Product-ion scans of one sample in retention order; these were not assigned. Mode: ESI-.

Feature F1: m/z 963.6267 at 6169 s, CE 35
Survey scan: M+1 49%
293.055|103
388.743|324
451.441|140
561.410|168
604.801|403
667.525|242
684.660|273
685.749|106
693.930|78
700.000|111
711.526|192
739.472|131
772.355|210
868.787|87
905.992|148
906.666|95
918.879|294
920.045|95
930.601|279
945.528|96
946.949|373
949.599|999

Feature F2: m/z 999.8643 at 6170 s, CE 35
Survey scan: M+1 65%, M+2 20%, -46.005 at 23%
429.298|109
495.994|148
701.536|156
757.813|135
769.057|163
807.638|81
809.037|108
817.591|178
831.832|89
856.023|111
893.886|413
899.963|73
903.948|88
913.936|268
925.297|73
941.754|319
965.637|259
969.448|235
983.780|999

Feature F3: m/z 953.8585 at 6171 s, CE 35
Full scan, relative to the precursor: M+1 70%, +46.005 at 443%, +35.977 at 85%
699.693|872
722.193|11
937.802|999

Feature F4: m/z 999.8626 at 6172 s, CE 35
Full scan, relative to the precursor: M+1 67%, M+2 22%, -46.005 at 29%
500.521|178
547.452|196
714.459|289
746.780|84
761.405|154
893.817|84
928.584|93
938.802|141
955.841|85
981.413|999
982.591|593

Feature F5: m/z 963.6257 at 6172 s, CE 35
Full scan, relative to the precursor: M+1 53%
308.923|196
389.335|198
461.979|342
537.644|341
621.689|196
623.561|245
709.917|457
711.799|900
795.628|629
890.497|789
918.789|350
922.595|324
927.919|788
928.724|563
945.868|865
947.092|284
949.918|999

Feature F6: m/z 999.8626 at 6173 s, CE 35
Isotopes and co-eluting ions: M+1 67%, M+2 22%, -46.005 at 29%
403.416|151
523.361|472
613.235|268
700.284|375
728.972|150
747.790|343
748.436|228
939.880|516
941.423|170
943.512|151
957.486|400
961.673|306
967.934|306
969.121|414
983.299|999
983.959|610
985.140|287

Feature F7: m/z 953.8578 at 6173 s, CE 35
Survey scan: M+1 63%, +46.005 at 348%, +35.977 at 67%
699.617|776
937.813|999

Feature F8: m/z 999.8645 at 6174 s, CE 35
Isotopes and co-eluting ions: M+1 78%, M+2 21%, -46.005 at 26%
519.691|57
541.638|99
591.296|46
611.039|51
648.439|62
649.217|46
658.796|190
671.674|36
682.063|103
921.965|185
929.891|144
939.533|171
945.599|109
971.466|406
972.903|57
974.399|92
983.479|999
984.320|139
993.762|62

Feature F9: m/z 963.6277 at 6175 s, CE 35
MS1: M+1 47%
524.167|306
579.544|476
625.517|403
652.643|204
683.908|987
685.693|402
698.789|288
699.690|272
711.434|916
800.761|459
861.349|408
899.057|545
905.749|137
943.823|641
946.320|320
947.002|236
950.214|999

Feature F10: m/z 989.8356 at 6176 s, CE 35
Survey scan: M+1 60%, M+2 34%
425.111|462
516.821|288
563.901|283
603.327|223
673.710|440
677.232|919
681.603|378
771.844|464
841.722|381
874.655|569
901.758|999
935.798|631
945.979|544
957.175|250
959.870|813
971.286|908
972.382|504
975.979|505

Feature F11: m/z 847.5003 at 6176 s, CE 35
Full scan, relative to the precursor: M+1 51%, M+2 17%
555.548|23
591.247|12
683.352|87
701.591|999
803.548|23
828.461|10
829.438|42

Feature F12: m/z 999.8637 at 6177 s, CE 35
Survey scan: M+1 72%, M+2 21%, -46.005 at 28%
631.142|144
663.903|199
668.596|229
708.949|367
731.064|344
946.517|286
954.731|531
982.008|781
982.673|999
983.721|805

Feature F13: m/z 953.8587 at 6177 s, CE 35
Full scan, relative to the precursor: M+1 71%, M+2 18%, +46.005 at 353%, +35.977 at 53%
595.342|12
699.777|255
700.716|539
792.216|11
938.056|43
938.854|999
939.534|26

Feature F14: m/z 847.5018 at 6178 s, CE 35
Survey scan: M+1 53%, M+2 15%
415.344|12
555.552|15
683.541|72
701.490|999
803.103|21
828.666|16
829.615|35

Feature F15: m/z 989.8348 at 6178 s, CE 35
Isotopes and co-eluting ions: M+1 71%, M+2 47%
375.290|288
465.699|239
677.405|338
691.629|336
699.556|999
705.544|692
707.560|264
708.773|239
737.909|356
785.660|623
845.045|312
846.469|305
859.506|381
875.792|458
887.810|625
891.308|400
924.685|845
929.164|702
931.603|435
939.729|407
953.393|288
963.044|911

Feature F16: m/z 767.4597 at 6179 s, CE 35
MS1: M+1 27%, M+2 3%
298.936|10
441.376|14
459.223|11
501.454|10
613.135|13
683.186|25
704.291|19
706.101|18
707.343|24
721.224|999
723.623|13
733.501|11
748.612|58
749.480|51

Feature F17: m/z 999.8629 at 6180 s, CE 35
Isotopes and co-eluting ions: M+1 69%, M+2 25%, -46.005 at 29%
398.392|213
570.408|147
670.310|133
812.831|248
883.026|155
912.381|171
934.217|276
937.021|521
938.929|164
956.294|529
957.774|147
968.540|185
972.633|185
982.485|999
983.439|730
984.515|302

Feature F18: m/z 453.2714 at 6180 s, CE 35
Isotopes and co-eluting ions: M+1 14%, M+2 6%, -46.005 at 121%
316.898|16
325.665|11
337.327|12
351.340|19
363.433|11
373.434|23
381.439|25
389.451|41
391.475|397
407.424|999
408.331|71
409.370|95
417.348|21
419.319|15
423.261|12
433.434|18
435.342|561

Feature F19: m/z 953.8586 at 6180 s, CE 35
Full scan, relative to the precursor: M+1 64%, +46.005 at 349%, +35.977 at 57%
380.247|11
699.584|260
700.628|637
938.796|999

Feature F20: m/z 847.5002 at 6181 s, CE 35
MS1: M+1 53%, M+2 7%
683.540|80
700.909|59
701.553|999
789.553|12
802.642|10
828.710|18
829.715|29

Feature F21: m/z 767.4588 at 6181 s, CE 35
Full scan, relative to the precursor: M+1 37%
279.224|19
459.190|20
471.500|12
547.522|14
560.593|13
596.853|14
649.129|11
683.328|25
689.712|12
692.027|12
699.709|20
702.918|11
704.708|11
706.860|19
707.601|17
721.284|999
730.648|11
732.719|12
739.841|12
748.657|120
749.603|64
750.536|11

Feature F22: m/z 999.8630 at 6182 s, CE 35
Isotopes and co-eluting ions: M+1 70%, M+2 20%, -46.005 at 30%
363.372|183
527.544|40
571.573|59
620.575|131
670.770|147
676.920|59
792.076|200
834.934|188
879.876|181
903.464|182
929.308|137
937.765|148
939.855|125
957.165|454
972.456|176
982.550|999
983.517|865

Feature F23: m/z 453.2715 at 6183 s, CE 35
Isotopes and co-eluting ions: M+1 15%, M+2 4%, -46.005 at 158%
171.075|17
269.086|12
307.330|14
339.297|22
348.712|22
351.679|13
353.385|22
359.355|11
369.432|17
381.274|13
383.055|16
385.327|12
389.449|35
390.818|55
391.419|366
392.795|42
407.301|999
408.288|32
409.460|215
417.473|20
434.833|131
437.390|19

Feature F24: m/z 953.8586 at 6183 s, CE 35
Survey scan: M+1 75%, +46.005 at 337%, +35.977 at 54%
699.751|244
700.694|548
937.733|36
938.824|999
939.520|12

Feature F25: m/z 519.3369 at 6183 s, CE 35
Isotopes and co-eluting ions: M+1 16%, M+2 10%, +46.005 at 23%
223.105|10
249.075|11
265.137|158
266.119|31
371.162|11
459.303|13
465.318|12
473.526|15
475.311|362
476.363|139
477.420|25
499.469|14
501.425|999
502.414|393
503.379|412
504.341|168

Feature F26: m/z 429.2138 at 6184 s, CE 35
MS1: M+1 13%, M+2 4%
143.015|32
143.920|115
145.016|13
158.876|160
159.963|25
160.947|79
161.981|76
175.991|102
176.986|42
340.307|17
366.432|14
367.373|26
369.437|16
381.751|14
385.315|33
393.172|240
396.304|124
409.229|39
411.248|999
412.301|17
413.210|17
414.301|216

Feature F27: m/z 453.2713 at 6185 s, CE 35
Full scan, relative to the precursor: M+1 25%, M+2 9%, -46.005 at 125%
347.425|18
355.407|14
373.674|17
379.261|30
389.407|10
393.310|37
394.735|14
407.294|999
408.413|61
409.400|137
417.391|36
434.428|78
435.508|409

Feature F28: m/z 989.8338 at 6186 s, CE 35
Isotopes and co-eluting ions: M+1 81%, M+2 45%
748.933|999
829.117|424
870.690|455
886.946|890
888.720|564
931.162|532
938.955|561
945.368|498
947.902|438
954.991|331

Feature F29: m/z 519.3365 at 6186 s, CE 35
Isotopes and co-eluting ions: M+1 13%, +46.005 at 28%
237.100|10
265.088|150
266.144|25
463.338|11
475.329|298
476.370|96
477.425|26
499.356|11
501.412|999
502.429|319
503.359|382
504.354|163

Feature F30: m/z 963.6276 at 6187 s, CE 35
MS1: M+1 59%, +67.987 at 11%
324.081|309
342.999|185
393.238|161
431.404|349
442.900|188
521.567|149
580.897|89
615.105|182
639.217|433
681.120|169
775.794|627
792.980|397
801.024|148
833.639|160
889.216|243
895.358|381
897.428|294
905.126|148
919.387|800
923.046|358
942.898|999
945.662|160

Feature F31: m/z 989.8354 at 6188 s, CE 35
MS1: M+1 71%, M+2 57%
397.972|364
597.718|173
630.663|209
706.721|714
733.265|206
915.895|208
921.858|343
928.979|311
930.323|191
931.670|401
942.700|348
945.932|174
946.726|461
948.520|273
970.598|645
971.357|466
972.705|999

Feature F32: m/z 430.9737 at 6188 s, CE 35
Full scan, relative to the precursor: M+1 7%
143.833|50
144.852|64
158.908|74
160.031|60
160.936|59
161.872|36
163.006|29
168.965|199
175.885|56
176.910|63
177.890|22
230.985|39
269.045|48
280.966|210
386.283|46
387.434|51
394.274|133
397.336|48
412.280|999
413.312|210
415.367|203
416.365|44

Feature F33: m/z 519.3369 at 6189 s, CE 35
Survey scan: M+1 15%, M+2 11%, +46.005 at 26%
265.061|152
266.152|20
465.263|14
475.351|354
476.326|109
477.389|23
478.411|11
491.596|11
501.381|999
502.403|343
503.382|451
504.457|153

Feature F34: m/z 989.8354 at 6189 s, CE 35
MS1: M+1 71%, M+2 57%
489.484|292
521.738|999
539.208|431
541.440|292
617.353|382
676.866|357
680.059|342
745.351|407
749.009|365
751.921|414
781.571|487
801.507|634
857.604|706
859.865|748
873.989|393
875.452|479
903.527|389
926.528|779
932.157|653
955.460|381
959.988|365
973.617|486

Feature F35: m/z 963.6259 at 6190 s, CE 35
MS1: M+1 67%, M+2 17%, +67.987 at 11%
580.264|179
649.612|420
722.766|399
730.884|241
773.301|323
789.980|298
805.070|271
812.791|278
815.802|584
859.854|442
860.919|210
875.700|348
886.952|170
888.593|141
891.041|177
899.912|363
918.355|310
919.389|169
934.043|141
942.906|999
943.973|221
944.778|555

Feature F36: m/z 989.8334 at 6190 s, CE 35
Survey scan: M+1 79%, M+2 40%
717.570|542
737.607|339
772.870|275
818.466|486
881.294|253
914.635|359
931.207|606
954.879|332
972.165|522
973.270|999

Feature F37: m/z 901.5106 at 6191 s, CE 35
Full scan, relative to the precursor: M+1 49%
681.305|16
737.463|103
755.553|999
827.607|18
883.793|24

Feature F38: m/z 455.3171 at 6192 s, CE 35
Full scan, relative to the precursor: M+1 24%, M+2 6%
223.150|622
245.247|107
259.250|407
302.180|690
311.338|52
325.327|32
338.330|50
339.347|39
341.359|88
353.325|796
354.341|123
365.324|32
381.269|90
392.455|175
393.393|108
394.971|107
396.838|55
409.282|394
411.372|999
419.501|29
421.422|80
437.403|716

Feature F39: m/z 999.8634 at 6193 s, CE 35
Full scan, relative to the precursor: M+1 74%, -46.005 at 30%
727.460|149
742.403|104
809.444|87
825.817|103
899.730|103
914.495|167
938.502|71
963.821|114
981.516|999
982.594|948

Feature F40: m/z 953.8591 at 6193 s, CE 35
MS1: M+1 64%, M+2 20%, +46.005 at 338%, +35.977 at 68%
699.719|819
935.407|10
937.814|999

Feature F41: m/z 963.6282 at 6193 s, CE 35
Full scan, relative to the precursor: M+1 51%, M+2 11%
343.026|121
436.238|62
442.895|96
633.465|64
665.518|113
693.289|199
721.545|238
730.632|88
813.157|257
815.373|193
839.305|178
879.140|138
890.984|131
905.010|287
942.732|999
944.015|113
945.067|547
945.979|88
948.360|129

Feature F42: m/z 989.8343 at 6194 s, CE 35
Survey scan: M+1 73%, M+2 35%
447.768|191
534.392|331
587.224|169
589.654|515
643.898|920
661.401|180
697.561|304
776.039|179
805.681|125
833.851|675
851.586|166
860.245|589
906.134|235
947.815|327
971.712|999
973.623|400

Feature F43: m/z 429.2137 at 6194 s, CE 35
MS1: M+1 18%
142.946|30
143.903|112
144.961|21
158.920|106
159.903|43
160.958|62
161.862|29
175.923|89
176.915|58
345.086|12
354.227|19
366.436|20
369.087|18
385.332|34
391.467|27
393.271|163
396.165|84
399.322|25
409.423|21
411.215|999
411.883|11
414.277|210

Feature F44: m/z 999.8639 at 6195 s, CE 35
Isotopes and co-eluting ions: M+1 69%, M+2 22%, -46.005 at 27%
562.272|102
747.420|202
798.643|71
871.907|93
920.034|113
942.099|49
953.194|70
953.896|144
956.132|153
963.162|60
964.666|60
967.455|136
980.989|113
981.782|999
982.562|556

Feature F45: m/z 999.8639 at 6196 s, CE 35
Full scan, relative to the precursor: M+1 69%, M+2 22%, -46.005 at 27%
558.411|287
605.924|270
679.465|243
681.134|148
717.442|497
748.910|430
751.505|176
757.923|163
759.726|270
774.214|149
901.643|288
911.959|270
913.753|513
929.808|232
940.016|414
941.617|351
957.448|631
963.617|149
968.510|176
981.054|405
982.982|999
983.899|176

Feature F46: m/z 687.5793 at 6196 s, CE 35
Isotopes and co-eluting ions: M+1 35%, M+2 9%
255.264|40
256.322|15
279.246|53
281.186|30
414.473|11
432.495|12
603.271|36
619.363|18
622.044|12
641.741|999
642.672|14
643.533|26
644.139|16
666.968|21
669.116|39
669.974|13

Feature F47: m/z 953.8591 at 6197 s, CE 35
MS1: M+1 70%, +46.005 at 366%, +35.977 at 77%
699.639|820
937.862|999

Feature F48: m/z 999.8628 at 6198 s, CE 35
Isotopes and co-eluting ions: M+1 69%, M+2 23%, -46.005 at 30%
689.666|206
746.267|146
781.840|137
912.029|130
937.119|437
939.753|285
981.505|999
982.488|483
990.743|105

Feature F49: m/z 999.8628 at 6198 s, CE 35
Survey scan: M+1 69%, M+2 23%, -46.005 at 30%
283.302|66
625.168|49
699.261|67
747.156|277
782.236|97
789.637|60
790.500|61
845.482|79
876.978|63
879.707|103
910.313|140
911.730|98
941.302|127
957.746|357
975.096|79
981.962|275
984.159|999
994.779|119

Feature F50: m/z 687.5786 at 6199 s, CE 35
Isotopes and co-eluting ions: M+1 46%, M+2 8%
255.243|26
279.241|54
281.318|73
305.094|12
423.414|15
479.354|13
603.445|13
641.612|999
643.148|31
643.933|26
651.419|29
659.513|10
667.194|20
669.425|38

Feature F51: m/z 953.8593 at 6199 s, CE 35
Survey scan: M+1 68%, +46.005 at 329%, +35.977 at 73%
510.330|10
699.662|827
937.892|999

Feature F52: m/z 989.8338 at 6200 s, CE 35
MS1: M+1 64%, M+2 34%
339.098|103
619.509|96
631.987|107
691.725|261
725.642|252
845.487|122
857.517|166
901.773|130
915.311|201
927.892|201
929.632|999
930.466|193
954.471|482
969.694|207
971.764|509

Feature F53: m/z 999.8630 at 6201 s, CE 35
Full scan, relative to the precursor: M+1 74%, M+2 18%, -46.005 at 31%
549.309|263
669.408|87
699.810|147
703.461|123
840.562|189
859.641|116
887.350|619
894.829|158
922.453|84
935.387|126
956.022|166
957.109|448
958.219|311
981.995|741
983.659|999
984.779|168

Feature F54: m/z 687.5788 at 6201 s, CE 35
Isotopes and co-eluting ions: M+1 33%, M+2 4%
255.322|37
279.334|79
280.189|78
281.208|55
413.507|11
423.260|12
599.533|13
603.441|20
619.466|14
633.393|11
641.710|999
643.111|44
643.874|16
651.542|31
666.842|16
669.549|62

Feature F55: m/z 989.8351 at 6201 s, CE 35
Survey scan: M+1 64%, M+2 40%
374.929|501
479.322|808
621.734|370
623.704|366
699.609|399
719.370|214
720.229|557
875.982|759
886.411|999
901.157|266
915.815|689
927.983|320
930.027|452
931.719|708
946.429|444
953.631|371
971.333|558
972.183|585

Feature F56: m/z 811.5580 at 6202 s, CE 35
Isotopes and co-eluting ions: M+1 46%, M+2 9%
277.141|999
423.369|58
505.286|54
508.892|47
513.111|156
555.400|75
605.458|67
622.866|61
631.784|44
632.580|52
735.012|53
743.699|222
744.409|48
764.915|376
765.715|59
767.070|53
767.894|116
779.556|87
782.811|43
783.636|58
790.951|83
793.032|123

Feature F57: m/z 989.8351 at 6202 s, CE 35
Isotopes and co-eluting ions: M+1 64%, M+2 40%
563.711|517
621.382|75
664.437|75
681.813|67
699.568|297
701.601|239
747.416|304
846.650|116
871.251|91
888.815|99
898.673|108
929.749|999
938.030|220
947.818|344
949.829|175
959.445|262
970.256|215
973.594|347
975.776|83

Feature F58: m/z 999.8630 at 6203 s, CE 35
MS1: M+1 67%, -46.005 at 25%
535.786|165
613.485|209
763.290|110
845.778|79
848.910|86
857.067|251
872.746|232
898.809|158
916.848|165
924.261|152
932.839|79
964.752|121
982.751|999
983.636|134
996.575|72

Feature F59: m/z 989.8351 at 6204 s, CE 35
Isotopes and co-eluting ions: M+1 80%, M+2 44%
289.063|190
626.834|265
734.357|587
827.560|225
844.394|163
884.068|302
905.015|284
916.225|228
945.777|359
953.121|520
954.034|999
971.254|690
972.031|839

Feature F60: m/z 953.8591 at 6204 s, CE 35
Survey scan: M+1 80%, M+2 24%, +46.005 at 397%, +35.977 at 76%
699.847|338
700.656|644
938.795|999

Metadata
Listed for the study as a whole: Petroselinum crispum, blank sample
MS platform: LTQ-FT (Thermo Fisher Scientific)
Sample: treatment: greenhouse grown, 34S labeled; organism: Petroselinum crispum; tissue: shoot; cultivar: Paramount
Dataset: LC-MS analysis of parsley
Repository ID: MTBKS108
